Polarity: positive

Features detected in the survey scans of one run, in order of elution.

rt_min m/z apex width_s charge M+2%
5.70 567.179 4.1e1 3 - -
5.72 114.972 1.3e1 5 - -
5.72 743.136 1.3e1 3 - -
5.73 579.142 5.3e1 3 - -
5.73 580.159 9.1e0 5 - -
5.73 143.043 8.1e0 5 - -
5.74 141.967 3.5e1 7 - -
5.74 115.969 1.6e1 8 - -
5.74 139.989 1.3e1 3 - -
5.75 110.020 1.9e1 20 - -
5.75 100.508 1.5e1 7 - -
5.75 258.893 1.0e1 6 - -
5.76 114.974 1.3e1 4 - -
5.77 130.014 1.5e1 15 - -
5.77 111.520 9.0e0 14 - -
5.78 213.155 3.0e1 3 - -
5.78 493.143 1.5e1 5 - -
5.78 111.987 2.1e1 18 - -
5.78 169.981 1.9e1 6 - -
5.83 159.969 1.4e1 4 - -
5.83 112.961 1.0e1 5 - -
5.83 182.979 1.3e1 12 - -
5.84 130.008 1.6e1 6 - -
5.86 112.019 2.7e1 25 - -
5.89 139.991 9.7e0 5 - -
5.90 111.983 2.5e1 5 - -
5.90 115.968 1.3e1 6 - -
5.92 145.938 1.4e1 3 - -
5.92 111.523 9.1e0 7 - -
5.93 689.233 1.6e1 6 - -
5.94 159.965 1.3e1 4 - -
5.95 1137.190 3.5e1 5 - -
5.95 149.954 8.1e0 3 - -
5.96 130.010 1.3e1 3 - -
5.96 169.976 1.2e1 6 - -
5.98 687.192 4.1e1 3 - -
5.98 143.962 1.0e1 4 - -
5.99 112.020 2.3e1 9 - -
5.99 745.201 2.1e1 4 1 -
6.01 117.937 1.2e1 8 - -
6.02 139.990 1.2e1 8 - -
6.02 117.966 9.1e0 4 - -
6.03 102.016 1.5e1 8 - -
6.04 631.167 2.1e1 3 - -
6.05 776.212 2.0e1 3 - -
6.06 111.521 9.1e0 12 - -
6.09 110.020 2.0e1 27 - -
6.10 158.008 3.1e1 16 - -
6.10 145.933 9.1e0 4 - -
6.11 671.202 1.7e1 3 - -
6.11 112.957 1.6e1 7 - -
6.12 629.133 2.9e1 3 - -
6.14 159.968 1.5e1 13 - -
6.16 172.001 1.5e1 7 - -
6.16 149.957 1.3e1 6 - -
6.16 817.252 1.3e1 4 - -
6.16 117.940 8.1e0 5 - -
6.17 114.974 1.2e1 11 - -
6.21 115.970 2.0e1 9 - -
6.22 186.963 4.7e1 20 - -
6.22 156.969 1.4e1 7 - -
6.22 139.992 1.2e1 4 - -
6.22 823.347 4.4e1 3 1 -
6.22 169.980 1.7e1 16 - -
6.24 111.984 2.1e1 3 - -
6.27 141.963 4.0e1 31 - -
6.27 112.963 1.1e1 4 - -
6.28 139.989 1.3e1 3 - -
6.29 100.510 1.2e1 17 - -
6.29 241.888 9.1e0 4 - -
6.34 159.971 1.7e1 5 - -
6.34 669.182 1.2e1 3 - -
6.35 102.014 9.3e0 3 - -
6.36 114.971 1.4e1 3 - -
6.36 143.043 8.1e0 3 - -
6.37 478.153 2.9e1 3 - -
6.37 139.991 1.2e1 10 - -
6.38 115.969 1.7e1 11 - -
6.39 141.961 4.0e1 7 - -
6.39 130.013 1.8e1 12 - -
6.40 102.017 1.6e1 3 - -
6.41 154.995 2.3e1 5 - -
6.41 100.512 1.2e1 10 - -
6.41 236.942 1.1e1 4 - -
6.42 141.966 4.0e1 18 - -
6.42 143.041 9.8e0 3 - -
6.44 159.121 1.7e1 3 - -
6.44 325.103 1.0e1 3 - -
6.45 186.961 5.1e1 23 - -
6.46 112.962 1.6e1 8 - -
6.49 145.933 1.5e1 17 - -
6.49 158.008 2.7e1 8 - -
6.49 405.122 1.6e1 4 - -
6.49 117.941 1.3e1 5 - -
6.50 110.020 1.9e1 10 - -
6.52 154.992 2.0e1 3 - -
6.52 258.890 1.1e1 7 - -
6.53 111.988 2.6e1 10 - -
6.53 169.980 1.8e1 6 - -
6.54 114.971 1.2e1 12 - -
6.58 158.009 2.4e1 3 - -
6.58 159.967 1.8e1 6 - -
6.59 139.993 1.8e1 7 - -
6.60 149.957 8.1e0 5 - -
6.62 102.013 9.4e0 11 - -
6.64 169.984 2.0e1 9 - -
6.65 182.982 9.1e0 5 - -
6.66 141.961 3.5e1 7 - -
6.66 158.005 2.8e1 6 - -
6.67 115.968 2.0e1 21 - -
6.67 154.992 1.8e1 5 - -
6.67 111.521 1.3e1 7 - -
6.71 171.998 1.6e1 13 - -
6.72 186.963 4.8e1 4 - -
6.72 154.996 1.1e1 4 - -
6.76 117.939 1.1e1 5 - -
6.76 113.018 8.1e0 3 - -
6.76 111.986 3.1e1 10 - -
6.76 111.521 8.1e0 5 - -
6.77 139.991 1.6e1 8 - -
6.81 285.175 4.0e1 3 - -
6.81 114.973 1.6e1 6 - -
6.81 102.014 1.5e1 6 - -
6.82 186.962 5.0e1 6 1 -
6.82 145.933 1.5e1 4 - -
6.82 130.011 1.6e1 5 - -
6.84 159.973 1.2e1 5 - -
6.87 285.173 1.9e1 3 - -
6.89 271.190 1.5e1 3 - -
6.89 143.963 1.1e1 9 - -
6.89 117.964 8.7e0 6 - -
6.90 130.015 1.3e1 11 - -
6.93 186.960 4.8e1 3 - -
6.93 117.939 9.1e0 7 - -
6.94 100.511 1.7e1 19 - -
6.95 126.962 1.1e1 7 - -
6.97 171.998 1.6e1 12 - -
6.97 285.176 1.1e1 4 - -
6.98 271.070 2.2e1 4 - -
6.98 303.895 1.1e1 9 - -
7.01 115.967 2.1e1 12 - -
7.02 186.963 4.9e1 7 - -
7.03 112.963 2.2e1 6 - -
7.03 145.935 2.1e1 4 - -
7.04 236.947 9.1e0 5 - -
7.04 102.013 1.1e1 6 - -
7.06 169.980 1.8e1 3 - -
7.06 241.884 9.1e0 2 - -
7.09 330.082 3.9e1 3 - -
7.11 102.020 1.5e1 6 - -
7.12 130.012 1.4e1 5 - -
7.12 112.964 1.3e1 3 - -
7.13 111.987 1.8e1 5 - -
7.13 139.989 1.3e1 10 - -
7.13 114.974 1.2e1 10 - -
7.15 258.203 1.1e1 4 - -
7.15 360.284 4.9e1 4 - -
7.15 196.149 3.0e1 4 - -
7.15 135.120 2.0e1 3 - -
7.15 150.143 1.1e1 3 - -
7.16 257.196 4.7e1 4 - -
7.16 235.173 3.9e1 3 - -
7.16 505.358 3.4e1 3 - -
7.16 708.372 2.6e1 4 - -
7.16 382.157 2.1e1 4 - -
7.16 692.379 1.8e1 4 - -
7.16 585.422 1.6e1 3 - -
7.16 308.089 1.5e1 3 - -
7.16 121.103 1.1e1 3 - -
7.16 109.102 9.1e0 3 - -
7.17 159.120 4.3e1 3 - -
7.17 133.106 2.6e1 4 - -
7.17 311.230 2.4e1 4 - -
7.17 167.147 1.8e1 5 - -
7.17 362.148 1.4e1 4 - -
7.19 156.969 9.1e0 4 - -
7.20 557.167 2.2e1 5 - -
7.20 111.985 2.1e1 3 - -
7.22 102.015 1.1e1 10 - -
7.23 171.998 1.7e1 4 - -
7.24 130.014 2.1e1 3 - -
7.24 100.510 1.8e1 6 - -
7.24 156.973 1.2e1 3 - -
7.25 241.895 1.3e1 3 - -
7.28 141.964 4.2e1 14 - -
7.28 659.128 1.4e1 4 - -
7.30 117.939 1.2e1 5 - -
7.31 112.960 1.4e1 5 - -
7.31 184.995 1.1e1 6 - -
7.31 139.988 1.8e1 5 - -
7.31 241.889 1.5e1 4 - -
7.32 158.005 2.8e1 20 - -
7.34 126.961 1.0e1 6 - -
7.37 331.083 9.1e0 4 - -
7.37 226.185 2.9e1 3 - -
7.37 112.964 1.4e1 4 - -
7.39 143.964 1.3e1 12 - -
7.40 231.055 9.1e0 3 - -
7.41 130.009 1.4e1 6 - -
7.41 401.181 1.0e1 5 - -
7.42 111.986 2.4e1 18 - -
7.42 171.996 1.7e1 9 - -
7.42 154.992 1.6e1 4 - -
7.42 112.518 1.3e1 3 - -
7.43 130.013 1.8e1 6 - -
7.43 159.973 1.5e1 5 - -
7.43 473.135 1.3e1 4 - -
7.45 169.979 1.6e1 11 - -
7.45 113.016 9.1e0 6 - -
7.46 145.933 1.4e1 9 - -
7.46 114.973 1.3e1 8 - -
7.47 154.994 2.0e1 5 - -
7.47 158.007 2.3e1 6 - -
7.51 283.071 2.5e1 4 1 76
7.51 115.967 2.0e1 22 - -
7.51 117.940 8.9e0 4 - -
7.53 147.121 5.0e1 4 - -
7.54 241.891 1.4e1 9 - -
7.55 117.962 8.6e0 8 - -
7.56 100.513 1.4e1 4 - -
7.56 171.998 1.2e1 3 - -
7.57 158.009 2.6e1 6 - -
7.58 213.154 5.0e1 5 - -
7.58 177.133 4.4e1 4 - -
7.58 426.184 2.1e1 5 - -
7.58 171.106 1.7e1 4 - -
7.59 685.458 4.5e1 4 - -
7.59 196.148 3.9e1 4 - -
7.59 389.167 2.4e1 6 - -
7.59 596.304 1.1e1 4 - -
7.59 160.128 9.1e0 3 - -
7.60 267.071 3.1e1 4 - -
7.60 135.119 2.3e1 3 - -
7.60 139.030 8.5e0 3 - -
7.61 133.105 2.7e1 5 - -
7.61 386.179 2.1e1 3 - -
7.61 147.124 1.0e1 4 - -
7.62 612.306 1.8e1 4 1 -
7.62 112.958 1.1e1 4 - -
7.64 139.987 1.4e1 5 - -
7.64 143.964 1.0e1 6 - -
7.64 114.971 1.0e1 8 - -
7.65 159.972 1.8e1 14 - -
7.65 156.970 1.3e1 5 - -
7.66 169.981 1.8e1 11 - -
7.66 145.931 1.1e1 6 - -
7.67 535.303 1.2e1 3 - -
7.68 308.146 9.1e0 3 - -
7.69 121.104 1.4e1 4 - -
7.69 297.109 1.0e1 6 - -
7.69 480.246 8.1e0 5 - -
7.69 271.094 4.9e1 5 - -
7.69 485.246 3.4e1 3 - -
7.69 137.138 2.0e1 4 - -
7.69 277.095 1.9e1 4 - -
7.69 133.105 1.8e1 5 - -
7.70 119.090 2.7e1 4 1 -
7.70 280.097 2.0e1 4 - -
7.70 105.070 1.2e1 4 - -
7.71 268.084 2.0e1 4 - -
7.74 115.971 1.9e1 9 - -
7.75 115.966 1.8e1 9 - -
7.75 126.961 8.8e0 4 - -
7.76 156.972 1.7e1 4 - -
7.76 130.014 1.5e1 12 - -
7.77 102.015 1.0e1 6 - -
7.78 155.000 2.1e1 5 - -
7.78 139.993 1.3e1 5 - -
7.78 258.897 1.2e1 5 - -
7.78 141.001 8.5e0 13 - -
7.79 114.971 1.0e1 14 - -
7.80 143.964 1.3e1 7 - -
7.83 158.007 3.1e1 12 - -
7.83 111.987 2.7e1 8 - -
7.83 149.957 9.1e0 4 - -
7.85 241.892 1.4e1 8 - -
7.86 169.986 1.4e1 4 - -
7.86 184.986 1.1e1 4 - -
7.88 112.958 1.4e1 4 - -
7.88 102.015 1.1e1 4 - -
7.91 145.934 1.4e1 5 - -
7.92 115.968 1.7e1 9 - -
7.94 156.975 1.6e1 5 - -
7.95 638.252 3.9e1 5 - -
7.95 550.308 2.6e1 5 - -
7.95 531.309 1.7e1 5 - -
7.95 568.333 1.3e1 4 - -
7.95 114.976 1.0e1 6 - -
7.96 531.296 2.2e1 7 - -
7.97 111.521 2.0e1 5 - -
7.97 567.323 3.8e1 6 - -
7.97 154.996 1.5e1 3 - -
7.97 639.242 1.4e1 4 - -
7.97 299.237 1.0e1 4 - -
8.00 141.964 4.1e1 26 - -
8.00 102.018 1.5e1 7 - -
8.00 143.041 1.1e1 3 - -
8.01 141.000 1.2e1 4 - -
8.03 130.012 1.6e1 7 - -
8.03 117.962 1.1e1 8 - -
8.05 159.969 1.1e1 6 - -
8.05 112.519 1.0e1 16 - -
8.06 159.973 1.5e1 4 - -
8.06 258.883 1.1e1 4 - -
8.07 141.964 4.6e1 5 - -
8.07 149.961 8.1e0 4 - -
8.08 140.997 1.0e1 5 - -
8.11 241.889 1.6e1 3 - -
8.12 114.972 1.3e1 2 - -
8.13 158.007 3.1e1 6 - -
8.13 169.980 1.8e1 15 - -
8.13 149.028 1.4e1 3 - -
8.15 111.987 2.7e1 35 - -
8.16 113.019 1.0e1 11 - -
8.19 139.990 1.9e1 21 - -
8.20 158.004 2.1e1 6 - -
8.20 169.984 1.8e1 5 - -
8.20 143.966 1.6e1 3 - -
8.22 130.011 1.3e1 10 - -
8.24 159.972 1.8e1 6 - -
8.25 111.526 1.0e1 5 - -
8.25 153.984 9.1e0 3 - -
8.26 143.963 1.2e1 6 - -
8.27 156.972 2.1e1 9 - -
8.27 112.965 1.4e1 3 - -
8.27 117.967 9.6e0 3 - -
8.29 175.154 8.3e0 5 - -
8.30 114.979 1.2e1 4 - -
8.30 141.962 3.8e1 12 - -
8.31 115.968 1.8e1 15 - -
8.31 211.173 1.1e1 5 - -
8.33 112.959 1.6e1 4 - -
8.35 169.986 2.2e1 7 - -
8.35 102.017 1.4e1 8 - -
8.35 175.150 1.0e1 5 - -
8.36 112.519 8.7e0 8 - -
8.37 241.891 1.9e1 6 - -
8.37 130.015 1.3e1 3 - -
8.40 184.989 1.3e1 5 - -
8.41 159.977 1.1e1 4 - -
8.44 115.970 2.1e1 9 - -
8.44 111.521 1.8e1 4 - -
8.45 114.977 1.1e1 3 - -
8.47 186.963 5.0e1 18 - -
8.48 182.985 1.1e1 4 - -
8.49 497.319 1.0e1 3 - -
8.50 228.200 1.0e1 4 - -
8.51 113.017 1.0e1 5 - -
8.52 241.886 8.3e0 4 - -
8.53 265.112 9.1e0 5 - -
8.53 112.518 9.1e0 5 - -
8.54 145.938 2.3e1 8 - -
8.54 159.970 1.3e1 5 - -
8.54 172.002 1.3e1 4 - -
8.55 241.892 1.7e1 4 - -
8.56 139.994 1.6e1 6 - -
8.57 113.020 8.1e0 3 - -
8.57 141.964 3.5e1 8 - -
8.57 114.972 1.4e1 8 - -
8.59 158.007 2.8e1 19 - -
8.59 182.986 1.8e1 4 - -
8.60 171.995 1.4e1 6 - -
8.61 169.982 1.7e1 7 - -
8.61 154.995 1.7e1 7 - -
8.61 130.013 1.6e1 13 - -
8.62 115.965 2.3e1 8 - -
8.62 236.945 9.1e0 6 - -
8.63 186.960 4.8e1 9 - -
8.63 112.961 1.3e1 4 - -
8.63 102.014 1.2e1 6 - -
8.65 145.933 2.1e1 3 - -
8.65 159.973 1.8e1 11 - -
8.68 111.521 1.6e1 6 - -
8.68 113.016 9.1e0 6 - -
8.71 145.933 1.6e1 4 - -
8.73 139.993 2.1e1 9 - -
8.73 141.002 1.0e1 6 - -
8.73 169.981 2.0e1 5 - -
8.75 100.509 2.4e1 19 - -
8.75 143.968 1.2e1 9 - -
8.75 112.519 9.8e0 9 - -
8.76 126.964 8.6e0 8 - -
8.77 102.020 1.6e1 4 - -
8.79 113.021 1.2e1 10 - -
8.80 171.995 1.5e1 11 - -
8.81 100.013 9.7e0 8 - -
8.83 113.015 8.2e0 5 - -
8.84 241.892 1.4e1 5 - -
8.85 169.985 1.7e1 4 - -
8.85 112.963 1.5e1 6 - -
8.85 130.011 1.3e1 9 - -
8.86 117.937 9.5e0 6 - -
8.87 141.963 3.4e1 4 - -
8.87 115.968 2.3e1 8 - -
8.89 111.989 2.3e1 17 - -
8.91 149.955 8.7e0 7 - -
8.95 113.018 1.0e1 5 - -
8.95 126.963 9.1e0 10 - -
8.96 112.961 1.5e1 3 - -
8.97 158.009 2.8e1 10 - -
